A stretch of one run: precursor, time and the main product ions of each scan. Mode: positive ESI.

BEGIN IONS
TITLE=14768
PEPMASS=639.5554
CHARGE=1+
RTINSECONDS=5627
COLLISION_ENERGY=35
191.121 3
200.958 5
205.019 9
219.134 4
233.140 4
251.077 4
287.289 4
313.153 6
369.387 15
371.379 19
373.355 3
387.148 45
389.214 84
391.289 4
405.084 7
406.187 11
406.962 45
553.532 3
579.458 9
593.443 5
602.869 5
603.649 4
607.751 3
611.651 17
620.961 56
621.653 100
622.451 14
END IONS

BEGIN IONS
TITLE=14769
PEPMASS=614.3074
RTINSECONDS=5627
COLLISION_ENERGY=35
227.265 53
281.326 8
283.186 10
288.027 11
293.262 8
295.073 9
305.163 10
331.387 14
381.910 13
383.335 6
391.206 9
415.373 22
451.382 11
491.046 11
495.356 10
497.746 10
505.296 8
509.698 11
525.435 9
527.457 14
539.568 12
547.407 10
553.417 32
554.693 13
559.002 9
560.226 9
567.615 71
568.465 12
577.555 15
578.465 11
579.075 17
581.671 6
583.504 7
595.507 100
596.552 86
597.405 46
END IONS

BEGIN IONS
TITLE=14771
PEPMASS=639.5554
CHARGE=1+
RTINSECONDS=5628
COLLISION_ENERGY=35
219.149 5
220.103 7
275.312 6
282.823 8
313.171 11
319.269 5
330.806 6
359.320 7
369.297 16
370.393 8
371.417 10
372.410 13
373.304 8
387.376 15
388.296 27
389.320 46
390.307 72
391.314 29
406.018 7
406.949 29
407.953 62
408.907 16
416.485 9
539.655 11
581.537 8
594.668 13
595.405 20
599.693 15
605.026 6
609.610 7
612.577 40
613.646 6
622.560 96
623.428 100
624.340 23
632.183 10
END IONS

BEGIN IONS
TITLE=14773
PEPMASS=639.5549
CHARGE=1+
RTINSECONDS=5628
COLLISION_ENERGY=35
187.138 5
191.026 4
201.245 4
204.991 9
233.144 4
249.296 4
291.097 4
313.159 7
314.062 3
317.203 4
341.160 3
369.301 15
370.745 12
373.216 3
387.220 35
388.362 14
389.337 86
405.001 5
406.327 21
407.003 55
429.834 8
467.381 4
509.334 4
513.505 4
553.525 5
579.354 7
592.345 5
603.692 3
607.442 5
611.606 18
620.794 27
621.523 100
622.568 10
END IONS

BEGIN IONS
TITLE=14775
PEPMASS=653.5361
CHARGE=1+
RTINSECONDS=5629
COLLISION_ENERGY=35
323.258 4
387.176 4
389.396 5
401.289 5
403.380 8
404.476 3
406.770 4
599.631 7
618.421 3
635.631 100
636.655 58
637.651 3
END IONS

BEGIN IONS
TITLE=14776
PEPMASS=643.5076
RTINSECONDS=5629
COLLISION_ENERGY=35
202.973 5
273.323 6
279.070 6
287.143 14
307.994 5
327.033 6
332.240 9
372.250 6
389.380 25
390.453 6
391.337 10
392.347 19
393.205 6
395.471 9
409.089 10
415.194 6
429.373 14
432.486 6
439.418 7
468.822 7
509.519 9
523.544 7
525.822 9
556.306 7
575.240 5
582.501 7
583.695 9
596.418 15
597.262 9
598.398 17
599.353 12
607.757 24
624.488 59
625.393 100
626.371 27
627.022 10
END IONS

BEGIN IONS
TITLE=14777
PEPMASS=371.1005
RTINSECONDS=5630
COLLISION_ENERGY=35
352.336 20
353.314 17
355.090 100
END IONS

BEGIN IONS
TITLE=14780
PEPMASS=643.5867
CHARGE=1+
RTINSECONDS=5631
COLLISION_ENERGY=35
271.043 5
273.199 4
335.340 6
338.131 5
391.027 9
393.117 9
414.255 8
455.537 6
456.778 4
459.235 10
509.444 8
511.572 4
516.968 4
517.578 8
523.279 11
525.369 7
527.636 4
551.049 7
571.872 4
574.036 4
577.472 5
584.254 4
587.438 7
597.804 22
598.456 7
600.566 5
602.909 16
607.858 9
608.584 6
609.626 11
613.105 8
621.082 5
626.034 100
626.716 24
627.426 55
635.309 5
END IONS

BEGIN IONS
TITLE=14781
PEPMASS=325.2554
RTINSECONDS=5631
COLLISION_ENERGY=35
95.111 8
109.075 7
121.134 4
123.136 4
129.020 5
135.172 3
137.006 3
143.158 5
151.162 4
157.102 9
163.081 3
167.060 3
168.959 5
171.165 11
183.162 3
184.898 7
209.048 3
212.162 3
213.184 3
223.230 3
225.158 3
247.205 27
249.253 7
255.098 6
267.055 7
268.312 38
269.202 91
279.228 5
283.318 8
289.309 4
307.234 100
END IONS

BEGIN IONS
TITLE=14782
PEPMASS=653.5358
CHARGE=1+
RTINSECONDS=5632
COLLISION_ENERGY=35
383.312 3
387.121 3
403.355 7
443.410 4
635.605 100
636.660 54
END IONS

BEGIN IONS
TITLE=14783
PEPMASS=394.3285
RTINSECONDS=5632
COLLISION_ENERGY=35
118.984 3
133.062 3
180.155 3
209.829 6
212.072 3
231.029 4
239.255 5
294.113 7
297.124 6
302.265 9
304.125 7
306.293 5
313.193 3
336.412 4
338.378 7
348.345 64
350.826 4
353.407 17
358.317 17
363.071 8
366.221 3
374.915 6
376.297 100
377.316 23
384.819 7
END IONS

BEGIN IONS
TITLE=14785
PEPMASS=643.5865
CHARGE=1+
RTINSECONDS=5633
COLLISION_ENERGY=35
243.746 6
277.233 6
302.280 7
312.360 14
331.277 26
341.118 9
356.361 6
374.450 6
391.306 8
392.006 10
408.183 7
410.143 6
415.489 8
433.111 17
434.190 12
440.982 6
455.184 6
468.268 14
469.234 7
480.799 6
491.152 9
499.750 7
510.676 12
539.569 9
553.688 11
567.539 7
571.209 6
589.615 7
597.112 22
607.134 29
607.738 6
610.373 7
619.994 14
624.964 100
625.765 64
626.455 20
END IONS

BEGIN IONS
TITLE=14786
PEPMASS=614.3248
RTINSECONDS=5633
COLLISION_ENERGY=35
265.171 14
323.187 10
331.385 6
371.153 6
411.033 9
415.199 12
419.778 11
433.496 6
442.179 8
462.299 7
463.191 7
464.102 8
483.470 8
497.090 6
509.810 16
529.490 7
533.412 7
540.391 5
546.772 8
549.441 9
551.461 14
553.538 14
555.388 7
556.456 6
567.567 55
568.452 18
569.636 19
573.036 8
578.390 19
579.209 11
583.344 6
586.386 9
594.830 7
595.466 83
596.411 100
597.444 63
END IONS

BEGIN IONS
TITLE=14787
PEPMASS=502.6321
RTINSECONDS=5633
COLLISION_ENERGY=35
209.063 6
221.068 4
234.925 5
249.131 5
275.134 5
281.110 19
299.231 14
346.071 7
359.364 18
365.367 6
379.310 14
384.971 12
400.089 6
403.766 6
409.257 5
414.937 23
428.237 15
435.397 14
441.364 15
442.366 13
445.654 14
447.449 5
453.355 14
456.303 43
457.541 18
458.374 7
459.204 14
466.731 11
470.437 6
471.297 16
472.759 8
474.404 15
479.028 6
484.313 96
485.444 100
486.222 6
END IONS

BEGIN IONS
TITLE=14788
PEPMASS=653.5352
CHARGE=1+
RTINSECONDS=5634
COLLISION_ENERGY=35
265.233 6
323.309 7
383.299 4
387.387 3
389.296 4
401.367 5
403.214 8
406.664 3
439.470 3
443.409 5
599.618 6
635.667 100
636.633 66
637.329 7
END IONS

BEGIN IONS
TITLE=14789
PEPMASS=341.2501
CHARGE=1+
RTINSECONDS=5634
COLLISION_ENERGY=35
108.878 3
307.249 9
324.343 39
325.273 100
END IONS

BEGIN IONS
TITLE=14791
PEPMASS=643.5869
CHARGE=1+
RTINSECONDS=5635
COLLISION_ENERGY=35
221.069 14
263.115 7
304.978 9
362.255 7
373.447 6
374.281 6
381.130 7
391.343 16
392.399 13
408.422 6
409.953 14
433.469 11
443.137 6
497.663 7
538.212 10
554.563 6
555.459 9
567.658 8
575.623 6
578.712 9
579.558 15
583.393 10
584.525 7
585.712 10
597.557 40
599.676 9
601.968 6
607.017 7
607.765 10
608.733 9
612.358 8
613.495 8
614.360 6
624.931 100
625.642 45
626.301 9
END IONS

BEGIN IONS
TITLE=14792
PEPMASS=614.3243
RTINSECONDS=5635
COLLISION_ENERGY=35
176.969 9
194.928 5
211.194 6
253.237 6
265.018 6
351.203 7
355.392 5
360.122 6
371.209 12
414.334 7
425.246 6
431.472 5
451.693 7
482.764 18
501.708 12
507.448 9
509.449 17
521.456 10
525.498 10
535.473 6
536.751 11
547.404 6
551.083 6
553.305 5
555.371 17
564.520 8
567.456 56
568.298 9
569.668 20
570.381 7
572.924 15
582.190 8
595.653 82
596.500 100
597.532 50
598.748 6
END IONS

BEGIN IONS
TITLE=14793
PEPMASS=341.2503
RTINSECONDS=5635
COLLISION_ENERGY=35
120.971 4
135.162 5
143.053 4
159.086 5
169.081 5
173.030 11
247.276 6
299.095 5
305.225 6
313.267 3
323.297 100
325.236 3
END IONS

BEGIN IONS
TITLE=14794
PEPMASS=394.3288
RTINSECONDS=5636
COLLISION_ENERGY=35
179.072 8
197.174 4
199.195 3
203.095 6
226.202 3
253.229 5
272.309 4
289.257 4
290.085 5
296.332 4
299.919 8
301.022 3
309.782 8
315.338 5
319.352 3
320.199 6
334.356 5
340.264 3
348.355 100
349.120 7
352.811 23
354.097 7
358.303 11
365.145 4
366.177 10
371.700 4
372.413 5
376.279 74
377.407 66
379.695 4
385.800 4
END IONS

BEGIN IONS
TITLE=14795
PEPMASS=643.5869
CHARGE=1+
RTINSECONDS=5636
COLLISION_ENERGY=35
267.137 10
331.163 9
332.667 25
353.410 8
357.304 11
371.329 21
372.917 14
389.359 53
391.318 7
434.751 8
459.299 10
461.256 7
504.158 12
511.727 7
523.190 38
538.222 9
546.290 11
559.560 8
567.702 11
571.192 7
573.492 11
581.359 23
584.325 16
585.451 8
587.252 12
595.450 16
598.427 31
600.147 20
608.663 12
609.534 22
615.783 12
616.410 8
622.071 7
625.774 43
626.489 69
627.398 100
END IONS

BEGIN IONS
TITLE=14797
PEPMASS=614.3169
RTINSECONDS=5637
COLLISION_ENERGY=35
227.256 13
283.699 10
315.232 13
325.101 6
344.329 5
348.891 7
361.377 6
375.341 12
391.245 5
405.380 6
423.289 6
425.235 7
427.458 5
442.457 5
456.174 7
465.496 9
469.367 7
478.900 8
509.544 14
526.733 7
533.404 6
539.499 18
547.284 7
550.069 11
551.508 8
553.550 9
564.276 6
567.595 28
568.558 26
572.670 5
578.671 11
587.211 5
592.268 5
595.574 75
596.665 100
597.465 20
END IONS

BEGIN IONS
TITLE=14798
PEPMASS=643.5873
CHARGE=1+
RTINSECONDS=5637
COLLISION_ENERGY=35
194.918 6
257.205 5
273.251 6
286.986 7
313.205 5
323.262 6
327.224 5
331.291 10
362.826 6
374.224 7
389.407 13
391.353 7
392.467 13
407.873 7
409.077 19
409.773 7
433.045 6
438.937 9
490.774 7
509.548 9
514.143 5
523.611 11
533.544 5
555.482 14
571.411 7
583.168 10
584.345 10
585.518 12
594.344 7
597.478 10
599.969 5
602.121 6
624.589 31
625.365 100
626.446 40
634.899 11
END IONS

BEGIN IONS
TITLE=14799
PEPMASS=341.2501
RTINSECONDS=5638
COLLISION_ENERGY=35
106.960 4
121.016 7
135.075 5
142.972 5
149.118 4
157.005 3
158.961 6
169.109 5
172.983 13
247.197 8
295.218 4
305.295 8
323.287 100
END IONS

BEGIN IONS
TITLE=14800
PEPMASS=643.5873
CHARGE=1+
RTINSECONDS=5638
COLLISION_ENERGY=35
331.299 24
341.234 15
355.400 20
357.145 20
372.764 25
390.822 24
392.272 19
433.327 15
433.996 17
451.371 38
455.524 30
459.376 28
461.481 14
472.664 22
487.661 15
492.192 16
509.445 19
523.258 25
525.590 16
552.975 14
577.000 16
584.806 15
585.743 29
596.581 16
598.087 73
598.921 49
600.684 22
602.671 47
609.030 20
616.661 15
617.780 15
625.626 100
626.464 96
627.198 73
627.799 70
629.843 14
END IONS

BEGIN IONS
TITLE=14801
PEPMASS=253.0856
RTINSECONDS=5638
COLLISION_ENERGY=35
95.010 5
99.078 3
111.141 3
123.152 8
125.003 4
128.995 16
139.030 4
151.048 100
152.897 4
155.067 10
169.177 4
175.092 6
179.149 7
183.034 6
193.240 4
195.105 17
197.132 22
206.161 5
207.169 15
211.082 14
212.099 13
217.273 10
225.093 31
232.001 4
234.157 12
235.217 46
238.122 18
END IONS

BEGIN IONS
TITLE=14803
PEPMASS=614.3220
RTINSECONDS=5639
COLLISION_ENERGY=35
192.912 9
227.245 18
234.255 8
283.352 9
309.054 9
310.677 15
349.706 11
375.077 8
385.317 14
399.295 14
405.207 11
411.502 9
415.403 12
441.416 13
449.852 14
509.664 15
510.807 14
524.664 8
525.491 14
548.120 10
553.207 19
554.438 11
555.319 11
556.507 19
557.638 21
567.486 43
568.161 26
568.805 24
569.671 11
572.615 11
577.871 15
578.876 21
584.477 27
595.440 94
596.422 100
597.445 46
END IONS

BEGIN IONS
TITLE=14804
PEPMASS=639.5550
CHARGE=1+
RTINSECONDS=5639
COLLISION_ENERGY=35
190.939 5
204.895 12
219.015 5
220.152 3
232.886 6
305.230 4
319.248 4
337.215 3
359.337 3
369.362 14
371.284 21
372.280 9
387.248 39
389.264 100
390.406 21
404.116 3
405.343 9
406.955 62
407.949 13
513.422 4
553.529 5
594.511 3
595.471 6
611.604 21
612.681 7
621.578 66
622.598 40
623.396 8
END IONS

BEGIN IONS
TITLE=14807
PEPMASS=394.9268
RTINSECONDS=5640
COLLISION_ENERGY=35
160.983 4
173.052 4
197.184 3
201.185 3
205.194 5
223.066 8
224.140 5
240.726 3
251.149 8
265.193 4
278.231 4
295.353 5
297.341 5
311.153 5
333.304 9
334.354 5
335.383 6
337.349 4
338.099 4
348.306 53
349.313 17
350.247 3
351.177 7
353.191 13
354.027 5
358.251 6
359.230 11
361.924 6
363.306 4
365.154 3
366.364 6
368.927 4
376.298 51
377.322 100
378.139 4
386.150 4
END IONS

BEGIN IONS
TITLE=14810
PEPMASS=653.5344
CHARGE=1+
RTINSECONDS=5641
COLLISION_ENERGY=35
443.361 4
635.561 100
END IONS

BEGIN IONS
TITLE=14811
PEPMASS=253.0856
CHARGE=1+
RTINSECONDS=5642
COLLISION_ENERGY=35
109.110 6
123.105 4
129.017 11
132.923 5
135.019 5
150.958 100
151.965 5
154.978 7
159.175 4
165.127 8
169.027 6
174.984 9
177.113 7
179.171 5
185.238 6
193.074 7
197.074 10
207.164 4
210.060 6
211.108 14
212.137 4
217.277 8
225.119 18
226.013 3
235.138 54
238.221 8
239.087 4
END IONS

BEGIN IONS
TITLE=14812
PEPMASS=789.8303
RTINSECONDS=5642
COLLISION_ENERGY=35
349.311 8
402.359 12
404.484 8
451.465 12
476.982 14
483.258 11
503.139 24
505.079 13
526.330 9
539.133 10
575.317 17
583.654 8
587.214 18
588.559 9
602.943 26
619.306 13
659.958 11
677.863 10
703.257 13
715.651 12
727.816 23
729.376 8
730.001 14
739.292 16
745.994 14
748.432 11
751.137 11
752.903 18
753.902 10
754.542 17
759.523 11
771.197 100
772.019 51
772.754 17
780.621 11
789.838 82
END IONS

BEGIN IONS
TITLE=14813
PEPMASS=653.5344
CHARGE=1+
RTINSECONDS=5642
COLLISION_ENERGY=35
265.310 6
325.337 3
389.267 5
403.294 4
404.315 5
600.474 4
636.708 100
637.679 74
END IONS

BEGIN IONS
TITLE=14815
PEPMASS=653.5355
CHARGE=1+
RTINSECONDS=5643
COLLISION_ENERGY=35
323.337 4
387.353 3
389.191 4
403.335 6
443.423 3
599.632 4
635.529 100
END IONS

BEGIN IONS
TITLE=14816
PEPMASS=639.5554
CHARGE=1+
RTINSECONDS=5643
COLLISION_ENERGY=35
191.056 4
205.132 11
219.067 8
233.172 4
249.163 5
260.962 5
303.158 4
305.155 6
312.679 5
317.161 4
319.250 5
331.172 5
369.234 16
371.403 25
373.367 6
387.266 60
388.779 39
389.389 100
390.312 27
404.857 8
406.178 4
406.927 86
408.106 11
425.248 5
430.049 5
513.531 5
552.295 5
553.291 7
594.578 8
595.446 5
599.040 4
604.396 5
611.593 23
612.619 12
621.626 80
622.807 61
END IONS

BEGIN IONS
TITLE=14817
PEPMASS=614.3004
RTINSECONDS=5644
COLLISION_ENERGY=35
244.143 8
280.054 8
283.264 13
287.046 14
306.293 9
325.165 14
338.335 8
345.210 14
412.871 9
420.402 8
438.431 8
441.238 14
463.568 7
480.462 9
491.043 8
496.222 12
498.478 9
509.566 28
521.280 19
529.412 16
533.084 10
553.392 11
556.338 8
563.977 15
567.588 77
568.444 46
569.589 13
570.526 17
572.439 14
578.598 8
581.780 8
586.095 10
586.931 15
595.495 100
596.542 86
597.496 97
END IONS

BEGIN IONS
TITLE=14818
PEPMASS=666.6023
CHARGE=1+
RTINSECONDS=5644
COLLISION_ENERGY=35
233.196 4
278.842 7
293.080 5
363.662 6
385.422 5
389.191 6
399.474 5
407.079 10
415.301 7
417.279 10
439.376 10
451.309 4
453.293 7
457.516 5
469.692 6
493.123 4
509.599 6
519.485 4
521.688 4
535.436 4
577.583 5
580.734 5
599.503 4
604.613 9
605.775 5
609.977 7
612.147 5
616.992 4
621.020 13
621.700 8
622.635 12
631.187 11
635.701 5
646.096 6
649.384 100
650.518 15
END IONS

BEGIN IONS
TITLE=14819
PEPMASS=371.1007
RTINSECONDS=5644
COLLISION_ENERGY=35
352.408 19
353.331 14
355.152 100
END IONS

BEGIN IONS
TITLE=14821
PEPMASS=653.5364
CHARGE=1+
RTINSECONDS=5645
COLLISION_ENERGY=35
387.156 6
403.461 8
599.605 5
621.301 3
635.035 24
635.685 100
636.693 3
END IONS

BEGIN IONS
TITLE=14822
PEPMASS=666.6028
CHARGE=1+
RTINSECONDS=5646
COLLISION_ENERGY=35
261.226 4
297.213 4
336.203 4
379.378 7
389.177 4
399.393 11
415.441 4
416.748 4
417.457 7
423.021 4
429.408 4
436.672 3
439.398 24
451.666 8
459.287 4
462.273 7
481.500 4
507.480 3
525.728 4
559.324 6
563.313 3
593.497 6
605.599 7
607.400 7
611.336 3
620.407 5
621.383 15
622.413 4
623.352 12
624.860 7
625.488 11
629.407 3
631.529 11
647.655 4
649.573 100
650.474 12
END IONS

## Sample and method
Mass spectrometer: LTQ-FT (Thermo Fisher Scientific)
Sample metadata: a blank or control run
Data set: LC-MS analysis of parsley
